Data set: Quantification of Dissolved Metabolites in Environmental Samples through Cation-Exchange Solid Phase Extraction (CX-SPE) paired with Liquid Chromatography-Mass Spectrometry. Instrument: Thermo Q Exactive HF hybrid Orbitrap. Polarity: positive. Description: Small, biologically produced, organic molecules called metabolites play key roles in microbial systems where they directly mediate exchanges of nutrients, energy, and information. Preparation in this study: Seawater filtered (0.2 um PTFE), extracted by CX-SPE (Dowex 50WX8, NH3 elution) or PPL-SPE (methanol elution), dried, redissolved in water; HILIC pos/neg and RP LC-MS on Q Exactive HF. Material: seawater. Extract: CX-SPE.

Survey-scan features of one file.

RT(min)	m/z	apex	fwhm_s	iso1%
12.65	587.750	2.6e4	42	-
12.65	629.093	2.0e4	9	-
12.65	141.066	1.6e4	32	-
12.65	497.095	1.5e4	9	-
12.65	482.107	1.5e4	6	-
12.65	108.045	1.4e4	21	-
12.67	393.120	5.6e4	11	-
12.67	207.018	4.9e4	184	-
12.67	731.302	2.0e4	6	-
12.67	722.510	1.6e4	131	-
12.67	434.101	1.5e4	9	-
12.67	147.055	1.4e4	52	-
12.67	195.088	1.3e4	46	-
12.68	435.105	8.2e4	11	-
12.68	379.150	3.4e4	11	-
12.68	374.195	3.3e4	9	-
12.68	437.101	3.1e4	10	-
12.68	89.042	1.9e4	11	-
12.68	375.139	1.7e4	9	-
12.68	545.110	1.3e4	10	-
12.70	251.055	1.5e4	59	-
12.70	296.044	1.5e4	9	-
12.70	522.203	1.4e4	13	-
12.70	134.097	1.4e4	23	-
12.72	157.134	2.1e4	96	-
12.72	214.127	1.6e4	7	-
12.72	397.398	1.5e4	72	-
12.73	521.180	3.4e4	7	-
12.73	543.162	3.2e4	7	-
12.73	164.107	1.5e4	113	-
12.73	527.159	1.5e4	31	-
12.75	115.964	1.3e4	21	-
12.75	310.943	1.3e4	8	-
12.77	213.094	2.2e4	10	-
12.78	246.964	4.6e4	12	-
12.78	458.052	1.4e4	9	-
12.80	333.039	5.8e4	9	-
12.80	378.111	5.8e4	11	-
12.80	422.075	1.8e4	11	-
12.80	272.987	1.6e4	6	-
